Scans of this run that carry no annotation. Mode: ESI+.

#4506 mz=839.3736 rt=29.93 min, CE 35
{"peaks": [[365.2221,0.10],[426.1968,0.05],[443.3828,0.42],[462.3640,0.06],[485.4326,0.13],[539.3849,0.08],[557.4841,0.05],[575.3696,0.95],[599.4702,0.06],[617.3463,0.34],[629.3782,0.06],[653.2761,0.08],[671.0301,0.12],[689.3364,0.23],[707.4028,1.00],[749.5076,0.30],[803.2381,0.05],[821.2473,0.09]]}

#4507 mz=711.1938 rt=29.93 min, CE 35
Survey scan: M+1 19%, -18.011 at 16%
{"peaks": [[372.4494,0.20],[435.2236,0.48],[492.3840,0.35],[509.3935,0.22],[542.1796,0.38],[549.2999,0.19],[578.1576,0.33],[579.4192,0.42],[581.3882,0.25],[584.3918,0.19],[592.1921,0.30],[602.6986,0.66],[638.6769,1.00],[644.0364,0.26],[666.6083,0.29],[667.4694,0.20],[700.8962,0.24],[701.9213,0.38]]}

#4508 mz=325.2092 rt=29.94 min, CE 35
{"peaks": [[212.0264,0.04],[213.1311,0.04],[268.1668,0.64],[269.1822,1.00],[307.1031,0.04]]}

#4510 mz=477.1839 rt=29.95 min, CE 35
{"peaks": [[258.1585,0.51],[280.2642,0.09],[297.0457,0.07],[301.2397,0.08],[315.1142,0.30],[328.1588,0.09],[329.1394,0.06],[347.1116,0.36],[379.3746,0.09],[388.0161,0.21],[389.0381,0.07],[397.1506,0.08],[415.2703,0.16],[423.3767,0.09],[433.3001,0.06],[458.6515,0.19],[459.2641,1.00],[460.1611,0.07]]}

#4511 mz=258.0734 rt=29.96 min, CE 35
{"peaks": [[128.0455,0.29],[129.0603,0.06],[129.9740,0.10],[169.0687,0.33],[184.0637,0.05],[194.1650,0.06],[197.0251,0.06],[198.1905,0.05],[200.1120,0.48],[210.0914,0.10],[211.1623,0.16],[212.1331,0.25],[217.0335,0.48],[225.0357,0.07],[230.1903,0.08],[231.2082,0.05],[234.8994,0.06],[240.2088,1.00]]}

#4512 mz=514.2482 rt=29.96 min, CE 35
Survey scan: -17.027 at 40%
{"peaks": [[205.9311,0.13],[248.1863,0.43],[249.1424,0.14],[266.1363,0.90],[267.2333,0.29],[299.3535,0.14],[320.7704,0.27],[339.3376,0.11],[352.4293,0.37],[385.2474,0.15],[410.2911,0.14],[411.2560,0.39],[428.3467,0.46],[429.2831,0.43],[470.2224,0.14],[478.3959,0.33],[479.1323,0.23],[496.1837,1.00]]}

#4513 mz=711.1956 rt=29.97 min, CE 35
{"peaks": [[318.0786,0.27],[372.4461,0.28],[406.3716,0.21],[415.2998,0.25],[489.5433,0.29],[490.8262,0.45],[492.1584,0.36],[534.7918,0.19],[549.1865,0.29],[563.3691,0.22],[564.2292,0.22],[579.3416,0.22],[613.3185,0.20],[631.3354,0.33],[637.3414,0.25],[667.4177,0.25],[692.3139,0.31],[693.3881,1.00]]}

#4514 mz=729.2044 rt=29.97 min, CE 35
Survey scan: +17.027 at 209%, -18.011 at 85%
{"peaks": [[304.8615,0.16],[401.4904,0.15],[464.3806,0.48],[477.2486,0.15],[488.3114,0.31],[506.2667,0.46],[507.6937,0.12],[537.2925,0.19],[577.6353,0.11],[596.3683,1.00],[597.6222,0.49],[598.2863,0.13],[638.3321,0.26],[639.4789,0.11],[672.3670,0.21],[681.6038,0.13],[711.4064,0.12],[719.0369,0.18]]}

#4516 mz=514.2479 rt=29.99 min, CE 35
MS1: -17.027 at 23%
{"peaks": [[248.2627,0.83],[249.2281,0.38],[266.1078,0.65],[267.2034,0.50],[321.1300,0.12],[339.1332,0.28],[351.2872,0.16],[352.2648,0.19],[366.2464,0.08],[403.7484,0.09],[410.3158,0.25],[411.3818,0.33],[418.1150,0.10],[428.1863,0.60],[429.1572,0.48],[460.9155,0.10],[478.7033,0.38],[496.3755,1.00]]}

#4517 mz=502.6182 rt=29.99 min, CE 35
{"peaks": [[231.0863,0.17],[248.8943,1.00],[303.1590,0.07],[308.7617,0.11],[335.1732,0.14],[355.2252,0.05],[372.3416,0.04],[373.1837,0.06],[388.8578,0.04],[404.3751,0.04],[405.2724,0.07],[406.1454,0.18],[406.8673,0.67],[423.2449,0.05],[424.4418,0.32],[425.0740,0.25],[484.3758,0.39],[485.3064,0.07]]}

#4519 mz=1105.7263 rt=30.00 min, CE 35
{"peaks": [[642.9694,0.52],[669.3315,0.63],[828.7216,1.00],[943.2512,0.65],[1078.1160,0.55]]}

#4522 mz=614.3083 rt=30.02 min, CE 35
{"peaks": [[226.2313,0.22],[281.1904,0.13],[333.7897,0.20],[377.9837,0.13],[395.4581,0.14],[403.7330,0.19],[452.4307,0.18],[475.1804,0.19],[493.1949,0.22],[494.4540,0.25],[515.3402,0.16],[532.4633,0.21],[553.7144,0.26],[570.1323,0.24],[577.5202,0.30],[583.5070,0.21],[596.4041,1.00],[597.0600,0.25]]}

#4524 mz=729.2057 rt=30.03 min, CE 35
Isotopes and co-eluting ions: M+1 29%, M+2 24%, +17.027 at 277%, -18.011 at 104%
{"peaks": [[390.2402,0.24],[464.4258,1.00],[506.3480,0.80],[507.4719,0.23],[513.0994,0.33],[538.3112,0.40],[556.5483,0.21],[577.5651,0.22],[596.0925,0.85],[597.4316,0.33],[649.6035,0.31],[655.4094,0.24],[669.1091,0.38],[685.0783,0.36],[709.9657,0.47],[711.3866,0.23],[712.1239,0.31],[719.7509,0.27]]}

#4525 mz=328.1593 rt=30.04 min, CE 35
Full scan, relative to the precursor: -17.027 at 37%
{"peaks": [[102.9447,0.04],[148.9113,0.45],[215.1525,0.04],[228.2001,0.04],[231.1243,0.03],[251.2766,0.12],[255.9875,0.04],[270.1622,0.13],[271.3113,0.06],[282.1159,0.05],[283.1879,0.07],[293.0413,0.03],[297.8188,0.05],[301.8048,0.03],[309.8262,0.24],[310.7676,1.00]]}

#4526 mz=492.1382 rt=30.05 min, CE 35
{"peaks": [[178.9639,0.04],[308.2053,0.06],[309.2014,0.04],[327.2070,0.05],[344.0490,0.20],[345.0897,0.06],[362.1780,0.69],[363.0930,0.07],[403.2425,0.22],[438.1884,0.13],[456.1392,0.51],[474.1235,1.00]]}

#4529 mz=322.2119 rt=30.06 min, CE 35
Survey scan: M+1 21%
{"peaks": [[146.1484,0.04],[155.1058,0.09],[177.0729,0.12],[234.1046,0.43],[248.2268,0.31],[251.1315,0.17],[265.1611,0.07],[304.3158,0.16],[305.3132,1.00]]}

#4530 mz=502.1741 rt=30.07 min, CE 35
{"peaks": [[231.0361,0.20],[248.9426,1.00],[308.7469,0.06],[370.0184,0.03],[373.1341,0.05],[405.2525,0.05],[406.3029,0.23],[406.9059,0.24],[424.6627,0.50],[440.3629,0.05],[465.9798,0.05],[484.3840,0.12],[485.4480,0.08]]}

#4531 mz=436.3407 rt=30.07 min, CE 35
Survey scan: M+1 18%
{"peaks": [[289.0605,0.15],[307.3383,0.04],[371.7815,0.04],[390.4078,0.09],[391.1324,1.00],[418.2882,0.24],[419.3181,0.06]]}

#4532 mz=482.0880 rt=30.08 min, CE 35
{"peaks": [[261.1901,0.04],[319.2510,0.12],[334.0812,0.04],[335.0643,0.06],[349.2482,0.06],[352.1207,1.00],[353.1397,0.17],[361.0965,0.07],[374.7870,0.04],[416.4977,0.07],[417.4212,0.10],[433.4779,0.06],[435.3219,0.06],[436.3673,0.07],[444.4003,0.04],[446.1411,0.07],[463.2341,0.26],[464.2207,0.56]]}

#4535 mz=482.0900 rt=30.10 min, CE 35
{"peaks": [[303.2342,0.04],[319.8854,0.08],[334.1229,0.06],[335.0520,0.04],[343.3120,0.04],[352.0872,1.00],[353.1487,0.09],[361.2572,0.04],[365.1656,0.03],[437.9412,0.04],[445.2574,0.04],[463.5351,0.13],[464.2185,0.31]]}

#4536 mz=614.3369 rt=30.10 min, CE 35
{"peaks": [[209.1627,0.39],[262.0291,0.36],[302.0897,0.30],[347.0453,0.31],[397.8799,0.50],[405.8908,0.31],[438.2384,0.76],[452.0158,0.74],[484.2396,0.43],[485.2936,0.49],[507.1429,0.50],[548.3680,0.44],[558.6360,0.52],[570.4991,0.55],[596.3576,1.00],[597.3477,0.31],[600.9068,0.57],[605.2926,0.67]]}

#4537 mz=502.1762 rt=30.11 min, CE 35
{"peaks": [[231.0305,0.16],[248.9570,1.00],[308.8564,0.05],[370.2142,0.06],[405.9851,0.20],[406.9639,0.57],[424.2319,0.10],[424.9576,0.43],[442.1393,0.04],[466.4300,0.03],[484.3944,0.14]]}

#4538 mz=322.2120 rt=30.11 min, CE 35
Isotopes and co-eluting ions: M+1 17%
{"peaks": [[146.1184,0.04],[155.0791,0.08],[177.0345,0.12],[234.1165,0.39],[248.2025,0.28],[251.1418,0.21],[265.1725,0.07],[304.2821,0.12],[305.2284,1.00]]}

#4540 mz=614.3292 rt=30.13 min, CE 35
{"peaks": [[262.0772,0.33],[315.9916,0.21],[331.1577,0.46],[344.0600,0.21],[378.4153,0.28],[392.2227,0.31],[397.8731,0.45],[434.2764,0.51],[437.2380,0.19],[442.4652,0.37],[452.2306,0.20],[466.5703,0.38],[482.0678,0.38],[485.3233,0.45],[527.1530,0.22],[553.8487,0.33],[596.0446,1.00],[606.6011,0.21]]}

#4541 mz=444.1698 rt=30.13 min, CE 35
{"peaks": [[212.1192,0.05],[230.9570,0.07],[264.1659,0.07],[276.3299,0.09],[276.9347,0.48],[282.1221,0.08],[315.0034,0.05],[326.9388,0.05],[344.3998,0.12],[345.1757,0.27],[355.3804,0.05],[363.1039,0.27],[381.0493,1.00],[396.2676,0.05],[409.1094,0.14],[425.3524,0.11],[426.3383,0.31],[427.4931,0.05]]}

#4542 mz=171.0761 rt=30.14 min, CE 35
{"peaks": [[71.9805,0.11],[82.9901,0.03],[89.0541,0.75],[109.0384,0.06],[112.9082,0.04],[124.9832,0.04],[125.9125,0.03],[126.9520,0.04],[128.9806,0.10],[130.0135,1.00],[138.9407,0.78],[143.0622,0.25],[150.0988,0.16],[153.0531,0.56],[154.0254,0.05]]}

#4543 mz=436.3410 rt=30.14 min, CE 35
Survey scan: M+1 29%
{"peaks": [[149.0738,0.10],[289.1144,0.19],[307.1711,0.07],[361.0397,0.04],[378.3741,0.04],[382.1204,0.04],[391.0582,1.00],[418.2264,0.34]]}

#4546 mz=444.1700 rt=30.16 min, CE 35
{"peaks": [[277.0047,0.66],[281.0707,0.04],[282.1421,0.08],[293.2663,0.04],[296.0672,0.07],[312.1481,0.11],[322.9699,0.05],[328.3307,0.07],[345.1912,0.23],[363.1790,0.38],[380.8041,1.00],[391.1929,0.05],[409.0278,0.19],[412.4411,0.06],[425.3068,0.11],[426.2186,0.45],[427.0700,0.17],[435.1016,0.10]]}

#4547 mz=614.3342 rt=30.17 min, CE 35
{"peaks": [[290.2471,0.20],[385.0499,0.22],[393.3345,0.27],[425.0726,0.18],[452.4833,0.37],[482.1158,0.22],[483.4490,0.24],[485.2446,0.39],[496.2040,0.31],[499.4145,0.20],[516.0633,0.22],[523.4465,0.59],[531.9639,0.30],[572.0619,0.27],[591.8879,0.27],[596.2574,1.00],[597.5285,0.55],[604.9039,0.25]]}

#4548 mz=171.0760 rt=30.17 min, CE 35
{"peaks": [[72.0179,0.07],[89.0663,0.60],[111.0988,0.05],[124.9808,0.05],[126.0414,0.08],[128.8707,0.04],[129.9938,1.00],[135.0788,0.04],[139.0593,0.72],[142.9823,0.21],[150.1030,0.10],[153.0150,0.55],[154.0795,0.07]]}

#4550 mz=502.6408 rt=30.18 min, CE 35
{"peaks": [[230.9487,0.11],[248.8898,1.00],[277.0385,0.08],[335.1699,0.14],[371.0707,0.07],[388.9795,0.07],[406.4620,0.20],[407.1308,0.33],[423.9365,0.08],[424.6501,0.47],[425.3122,0.07],[438.1165,0.11],[440.1475,0.07],[466.2873,0.08],[467.1533,0.07],[478.4732,0.08],[484.2862,0.60],[485.2914,0.12]]}

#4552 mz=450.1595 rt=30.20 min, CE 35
{"peaks": [[162.9673,0.08],[216.8992,0.06],[258.0225,0.07],[270.2446,0.11],[271.0731,0.10],[288.1941,0.06],[294.9151,0.08],[300.9443,0.15],[312.0852,0.08],[318.2647,0.06],[320.9679,1.00],[338.9943,0.44],[356.1224,0.29],[397.1336,0.06],[405.2675,0.18],[406.3459,0.14],[431.2020,0.16],[432.3316,0.32]]}

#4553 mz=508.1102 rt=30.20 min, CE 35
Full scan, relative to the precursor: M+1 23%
{"peaks": [[143.0637,0.03],[171.0201,0.66],[260.1151,1.00],[302.0930,0.10],[331.2870,0.04],[350.1038,0.05],[422.2247,0.03],[454.2737,0.07],[472.2274,0.32],[490.1567,0.50]]}

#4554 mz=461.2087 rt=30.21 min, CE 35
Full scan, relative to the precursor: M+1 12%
{"peaks": [[135.9820,0.04],[242.1782,1.00],[314.1040,0.03],[331.9618,0.03],[443.0730,0.17],[452.1874,0.09]]}

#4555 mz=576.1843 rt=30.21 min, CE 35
{"peaks": [[175.1372,0.11],[179.1356,0.08],[193.0085,0.30],[239.0583,0.15],[269.2092,1.00],[308.1250,0.96],[344.0666,0.05],[443.3351,0.08],[444.3042,0.03],[447.1174,0.54],[456.3417,0.03],[501.3102,0.06],[557.4886,0.05],[558.4161,0.06],[562.6673,0.03]]}

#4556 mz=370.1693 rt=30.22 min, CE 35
{"peaks": [[189.1754,0.28],[191.1332,0.30],[217.0371,0.11],[221.1004,0.09],[225.1559,0.11],[245.1057,0.10],[280.9020,0.13],[299.1752,0.24],[317.1270,0.23],[324.3334,0.09],[327.2198,0.14],[328.1462,0.12],[335.2433,1.00],[340.3362,0.09],[351.3985,0.26],[352.4217,0.93],[353.1304,0.89],[360.7456,0.24]]}

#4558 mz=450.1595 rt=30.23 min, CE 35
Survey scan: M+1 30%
{"peaks": [[145.0195,0.14],[162.9287,0.20],[221.0457,0.06],[274.1754,0.07],[294.7030,0.07],[300.8849,0.11],[302.3700,0.07],[303.2161,0.07],[305.3455,0.17],[317.2849,0.06],[318.2265,0.10],[321.0875,1.00],[338.8817,0.48],[356.2484,0.66],[405.2068,0.27],[414.1652,0.09],[431.2071,0.15],[432.2484,0.34]]}

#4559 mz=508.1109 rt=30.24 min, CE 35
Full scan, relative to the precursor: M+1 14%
{"peaks": [[171.0363,0.73],[260.0465,1.00],[302.1812,0.05],[350.1573,0.08],[375.0869,0.03],[379.2904,0.06],[422.1409,0.05],[435.9874,0.03],[453.9764,0.07],[462.1772,0.04],[472.2065,0.19],[489.5420,0.08],[490.1682,0.51]]}

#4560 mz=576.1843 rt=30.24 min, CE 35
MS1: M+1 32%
{"peaks": [[175.0750,0.10],[179.0798,0.10],[193.0598,0.21],[233.0158,0.04],[239.1223,0.19],[269.0885,1.00],[308.0904,0.70],[343.6772,0.04],[429.1500,0.08],[444.2227,0.03],[447.0695,0.33],[501.4803,0.06],[531.7342,0.03],[557.6440,0.07],[558.4852,0.05],[559.2180,0.05]]}

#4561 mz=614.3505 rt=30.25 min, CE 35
{"peaks": [[335.0864,0.30],[398.0244,0.26],[401.3618,0.25],[407.2558,0.22],[434.2231,0.28],[438.3171,0.40],[467.2963,0.45],[476.1318,0.21],[482.3029,0.55],[485.1567,0.38],[496.3098,0.26],[504.5737,0.50],[513.4044,0.38],[540.3536,0.36],[581.1399,0.23],[586.8286,0.42],[596.3295,1.00],[605.1644,0.27]]}

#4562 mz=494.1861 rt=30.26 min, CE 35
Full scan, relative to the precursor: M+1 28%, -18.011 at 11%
{"peaks": [[162.8923,0.26],[177.0092,0.19],[187.0501,0.17],[204.9174,0.21],[228.9793,0.13],[246.9684,0.26],[265.0726,0.21],[300.8510,0.44],[306.1805,0.46],[314.1840,0.31],[320.2914,0.27],[321.0172,1.00],[338.8855,0.98],[364.1990,0.14],[365.2556,0.23],[458.2132,0.33],[475.3760,0.18],[476.2870,0.46]]}

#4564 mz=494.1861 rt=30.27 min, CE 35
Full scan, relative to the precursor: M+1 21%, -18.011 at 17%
{"peaks": [[158.9963,0.09],[162.9345,0.20],[177.0667,0.10],[205.1086,0.15],[247.0607,0.10],[265.0786,0.10],[300.9407,0.28],[302.9015,0.12],[306.1667,0.17],[314.1784,0.22],[320.1635,0.16],[320.8741,1.00],[338.2679,0.11],[339.0341,0.59],[364.2203,0.08],[365.1665,0.14],[458.3665,0.18],[476.1702,0.25]]}

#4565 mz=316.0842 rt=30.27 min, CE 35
{"peaks": [[121.8858,1.00],[195.0770,0.34],[270.0466,0.06],[297.9381,0.18],[299.0639,0.04]]}

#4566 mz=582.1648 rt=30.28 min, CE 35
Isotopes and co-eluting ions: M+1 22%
{"peaks": [[165.0466,0.10],[188.9977,0.26],[207.1503,0.41],[231.0517,0.48],[249.1452,0.83],[261.1326,0.09],[317.1506,0.10],[335.1186,0.09],[353.1090,1.00],[370.9896,0.11],[388.3987,0.13],[389.1462,0.45],[405.2079,0.25],[406.2695,0.28],[407.1609,0.27],[442.2287,0.09],[450.3068,0.12],[563.3524,0.28]]}

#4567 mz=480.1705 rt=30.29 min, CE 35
{"peaks": [[192.9825,0.12],[211.0639,0.07],[246.8812,0.08],[258.8946,0.17],[264.9574,0.15],[277.1465,0.10],[283.1904,0.09],[295.0590,0.16],[300.2844,0.09],[301.1647,0.08],[312.0717,0.12],[318.1104,1.00],[330.7281,0.16],[351.2730,0.09],[426.9411,0.10],[461.1673,0.07],[462.1887,0.48],[471.0217,0.12]]}

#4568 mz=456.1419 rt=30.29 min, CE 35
{"peaks": [[279.0919,0.04],[420.2111,0.07],[438.1478,1.00],[439.2936,0.08]]}

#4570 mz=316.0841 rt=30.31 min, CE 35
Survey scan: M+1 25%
{"peaks": [[121.9403,1.00],[195.0581,0.38],[297.1713,0.04],[298.1523,0.11],[307.2733,0.03]]}

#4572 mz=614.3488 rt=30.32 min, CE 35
{"peaks": [[326.3033,0.17],[334.1266,0.56],[352.3124,0.17],[382.9543,0.20],[413.1617,0.21],[420.4540,0.62],[428.1035,0.24],[442.3035,0.19],[448.0065,0.27],[459.8611,0.27],[475.3021,0.18],[495.8302,0.36],[512.9605,0.58],[523.6256,0.23],[539.3293,0.38],[585.3092,0.88],[596.3351,1.00],[604.7456,0.32]]}

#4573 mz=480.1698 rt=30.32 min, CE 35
{"peaks": [[210.9427,0.07],[240.9874,0.08],[265.0034,0.12],[277.1018,0.12],[294.9720,0.15],[300.7866,0.13],[311.9623,0.16],[318.1425,1.00],[348.2540,0.15],[349.9477,0.07],[351.2392,0.08],[359.1726,0.07],[405.1938,0.09],[443.9984,0.07],[461.4864,0.24],[462.3615,0.37],[463.1920,0.07],[470.7200,0.11]]}

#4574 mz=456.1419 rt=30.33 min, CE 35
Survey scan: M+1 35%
{"peaks": [[420.2025,0.09],[438.1758,1.00],[439.2577,0.10]]}

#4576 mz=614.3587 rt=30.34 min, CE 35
{"peaks": [[226.9544,0.23],[334.1548,0.24],[378.1687,0.16],[407.2471,0.23],[419.9954,0.19],[451.3839,0.25],[452.4073,0.26],[467.4150,0.25],[480.2411,0.17],[485.1429,0.37],[490.1646,0.35],[550.5975,0.22],[557.9791,0.22],[567.9406,0.26],[578.2217,0.43],[596.3992,1.00],[597.3207,0.23],[601.8990,0.37]]}

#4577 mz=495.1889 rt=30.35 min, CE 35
{"peaks": [[144.9792,0.11],[162.9267,0.27],[176.9030,0.08],[187.0938,0.08],[205.1089,0.10],[246.9591,0.08],[248.1867,0.09],[265.1202,0.15],[266.0563,0.08],[300.9893,0.30],[302.0335,0.12],[306.2100,0.09],[307.0547,0.08],[320.8349,1.00],[322.0154,0.32],[339.0599,0.63],[339.8973,0.21],[477.2540,0.12]]}

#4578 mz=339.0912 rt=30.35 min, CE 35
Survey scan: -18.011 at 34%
{"peaks": [[144.9658,0.06],[162.9930,0.28],[177.0578,0.07],[183.0800,0.06],[204.9486,0.26],[215.1573,0.08],[221.0321,0.05],[251.1910,0.05],[265.7666,0.12],[279.1082,0.04],[281.0107,0.06],[285.1832,0.13],[293.0674,0.08],[297.8823,0.07],[303.2337,0.30],[320.3214,0.19],[321.1367,1.00],[329.9682,0.13]]}

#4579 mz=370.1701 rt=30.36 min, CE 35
{"peaks": [[156.1630,0.05],[188.9971,0.04],[190.8625,0.08],[240.9317,0.03],[281.0672,0.19],[299.0679,0.60],[316.8950,0.34],[327.1107,0.08],[328.2330,0.05],[333.1416,0.04],[334.3815,0.33],[335.1259,0.91],[351.6676,0.19],[352.7401,1.00],[360.9819,0.26],[361.7742,0.04]]}

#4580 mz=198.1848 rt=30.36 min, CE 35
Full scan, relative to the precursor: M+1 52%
{"peaks": [[67.0165,0.22],[69.0471,0.48],[71.9385,0.25],[81.0338,0.47],[82.9709,0.96],[92.9961,0.53],[95.0232,0.59],[97.0660,1.00],[100.0544,0.35],[107.0733,0.65],[111.0383,0.36],[114.0957,0.32],[121.0130,0.68],[125.1009,0.28],[128.0106,0.43],[156.9774,0.36],[163.0397,0.22],[180.1385,0.44]]}

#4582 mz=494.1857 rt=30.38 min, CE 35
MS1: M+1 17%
{"peaks": [[144.9606,0.08],[162.9163,0.36],[187.0322,0.09],[205.1341,0.12],[247.1283,0.11],[265.0052,0.14],[300.9023,0.23],[302.0124,0.11],[302.9283,0.09],[306.1508,0.14],[320.1891,0.10],[320.8492,1.00],[321.9263,0.35],[338.1917,0.13],[338.9755,0.81],[340.0170,0.26],[363.2633,0.09],[477.1092,0.16]]}

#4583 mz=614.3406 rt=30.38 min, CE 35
{"peaks": [[239.7435,0.23],[280.0695,0.39],[334.2186,0.17],[369.4069,0.19],[378.2078,0.23],[433.5225,0.22],[452.3145,0.46],[486.2744,0.38],[531.1780,0.18],[547.7427,0.26],[552.3148,0.19],[568.0403,0.19],[590.3869,0.35],[593.6406,1.00],[595.5463,0.26],[596.5247,0.48],[600.8744,0.30],[602.5021,0.41]]}

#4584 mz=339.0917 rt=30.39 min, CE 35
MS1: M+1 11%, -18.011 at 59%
{"peaks": [[162.9632,0.33],[169.0589,0.09],[177.1702,0.11],[201.2153,0.07],[204.9352,0.33],[206.8002,0.05],[210.0977,0.11],[226.2746,0.06],[234.0930,0.10],[241.7417,0.05],[275.0473,0.06],[276.8844,0.05],[284.8956,0.08],[288.9504,0.08],[293.0430,0.05],[303.1499,0.24],[319.0927,0.06],[321.2697,1.00]]}

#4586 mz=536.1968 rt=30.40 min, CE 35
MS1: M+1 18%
{"peaks": [[163.0097,0.29],[195.0811,0.17],[227.1122,0.12],[270.9324,0.05],[292.2352,0.06],[308.9899,0.04],[356.2203,0.53],[370.7545,0.04],[373.1072,0.09],[374.2159,0.14],[407.1402,0.08],[423.9407,0.08],[428.0583,0.05],[471.7568,0.04],[475.3908,0.05],[491.9103,0.05],[500.2830,0.30],[518.2584,1.00]]}

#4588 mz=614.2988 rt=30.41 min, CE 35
{"peaks": [[230.8715,0.51],[308.8981,0.40],[333.2713,0.45],[341.9605,0.39],[378.1987,0.61],[387.2465,0.44],[424.9070,0.71],[451.4439,0.57],[455.0812,0.39],[476.4155,0.40],[485.4177,0.53],[496.2178,0.93],[531.1352,0.46],[541.4232,0.39],[569.8683,0.84],[591.5490,0.42],[596.4711,1.00],[604.9897,0.59]]}

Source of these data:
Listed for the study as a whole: Petroselinum crispum, blank sample
Acquired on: LTQ-FT (Thermo Fisher Scientific)
Run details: cultivar: Paramount; tissue: root; organism: Petroselinum crispum; treatment: cultivation shelf grown
Project: LC-MS analysis of parsley
